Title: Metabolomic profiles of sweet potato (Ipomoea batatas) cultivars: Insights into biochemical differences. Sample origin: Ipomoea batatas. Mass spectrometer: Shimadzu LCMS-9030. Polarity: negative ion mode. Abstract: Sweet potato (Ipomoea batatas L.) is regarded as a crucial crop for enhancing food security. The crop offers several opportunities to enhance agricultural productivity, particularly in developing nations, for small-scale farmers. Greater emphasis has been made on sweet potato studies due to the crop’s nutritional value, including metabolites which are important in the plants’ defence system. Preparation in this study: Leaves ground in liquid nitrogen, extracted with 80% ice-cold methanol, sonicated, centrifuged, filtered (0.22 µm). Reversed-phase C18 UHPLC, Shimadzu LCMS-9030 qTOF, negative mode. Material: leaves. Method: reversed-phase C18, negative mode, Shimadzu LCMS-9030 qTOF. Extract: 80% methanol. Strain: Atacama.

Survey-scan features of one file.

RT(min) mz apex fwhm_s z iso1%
6.46 698.3705 1.1e3 6 - -
6.47 279.1637 1.6e3 10 - -
6.47 573.2460 1.3e3 6 - -
6.47 576.9251 1.1e3 3 - -
6.47 638.1728 1.8e3 7 - -
6.47 559.9495 1.6e3 1 - -
6.48 277.1513 1.6e3 1 - -
6.48 593.1269 1.2e3 2 - -
6.48 542.2516 2.4e3 12 - -
6.48 560.4754 1.0e3 1 - -
6.48 557.2966 1.8e3 2 - -
6.48 501.1456 1.6e3 12 - -
6.48 550.9914 1.3e3 6 - -
6.48 561.1720 1.2e3 3 - -
6.48 721.4530 9.8e2 4 - -
6.49 506.2616 4.0e3 7 - -
6.49 549.7795 1.8e3 3 - -
6.49 253.0933 1.3e3 12 - -
6.49 561.1064 1.8e3 7 - -
6.49 561.8134 1.2e3 7 - -
6.50 561.0372 3.3e3 5 1 47
6.50 277.1552 2.4e3 1 - -
6.50 578.8511 2.3e3 4 - -
6.50 559.7439 1.7e3 2 - -
6.50 868.3943 1.3e3 5 - -
6.50 663.2674 1.2e3 14 - -
6.50 604.1963 1.2e3 8 - -
6.50 603.3390 1.2e3 10 - -
6.50 557.6391 1.0e3 2 - -
6.50 765.2173 9.9e2 7 - -
6.50 559.7813 3.5e3 4 2 83
6.50 560.1659 3.2e3 5 2 43
6.50 561.8929 2.5e3 2 - -
6.50 560.7538 2.3e3 5 2 63
6.50 560.5872 1.8e3 5 - -
6.50 560.6125 1.6e3 4 - -
6.50 554.9944 1.1e3 3 - -
6.50 576.9677 1.1e3 2 - -
6.50 550.7681 1.0e3 7 - -
6.50 562.5041 1.0e3 3 - -
6.50 507.2644 1.0e3 7 - -
6.50 560.1946 3.3e3 5 3 56
6.50 562.5372 1.5e3 3 - -
6.50 551.9711 1.4e3 2 - -
6.50 578.3622 1.3e3 2 - -
6.50 577.9392 1.2e3 3 - -
6.50 561.5178 1.2e3 8 - -
6.50 570.2816 1.2e3 7 - -
6.50 562.5000 1.0e3 6 - -
6.50 550.8279 9.9e2 3 - -
6.51 559.9825 3.8e3 5 - -
6.51 560.8415 3.2e3 5 - -
6.51 559.8751 3.0e3 2 - -
6.51 278.2209 2.5e3 7 - -
6.51 556.8202 1.8e3 2 - -
6.51 561.9477 1.7e3 7 - -
6.51 654.2405 1.3e3 19 1 49
6.51 552.0109 1.3e3 3 - -
6.51 561.5510 1.1e3 5 - -
6.51 550.7122 1.0e3 4 2 69
6.51 561.7805 1.0e3 4 3 124
6.51 560.6938 9.9e2 4 - -
6.51 559.6576 3.6e3 3 - -
6.51 625.3001 3.6e3 13 1 35
6.51 559.6215 3.3e3 2 - -
6.51 560.9220 2.8e3 6 1 49
6.51 560.0843 2.8e3 3 - -
6.51 560.9509 2.8e3 6 - -
6.51 602.1966 2.3e3 14 1 42
6.51 561.4022 2.3e3 6 - -
6.51 560.7230 2.2e3 6 - -
6.51 559.7249 2.1e3 6 3 123
6.51 561.9769 1.9e3 6 1 51
6.51 562.4628 1.5e3 6 - -
6.51 556.2748 1.4e3 4 - -
6.51 555.5040 1.4e3 2 - -
6.51 112.9854 1.4e3 12 - -
6.51 556.1924 1.0e3 2 - -
6.52 406.2609 3.8e3 6 1 31
6.52 560.8101 2.9e3 7 - -
6.52 560.2474 2.8e3 5 - -
6.52 560.6427 2.0e3 4 3 147
6.52 577.9690 1.8e3 2 - -
6.52 551.8532 1.5e3 3 1 57
6.52 562.9516 1.3e3 6 - -
6.52 555.7526 1.2e3 2 - -
6.52 556.5904 1.2e3 3 - -
6.52 560.1115 3.4e3 5 - -
6.52 550.9088 2.4e3 3 - -
6.52 562.0677 2.0e3 5 - -
6.52 560.4762 1.6e3 3 - -
6.52 556.9133 9.6e2 3 - -
6.52 550.0197 1.5e3 1 - -
6.52 562.4279 1.5e3 5 1 44
6.52 560.5022 1.3e3 5 - -
6.52 549.8071 1.3e3 2 - -
6.52 551.8012 1.3e3 6 1 54
6.52 549.8822 1.2e3 2 - -
6.52 563.1374 1.0e3 4 - -
6.52 563.0442 1.0e3 5 - -
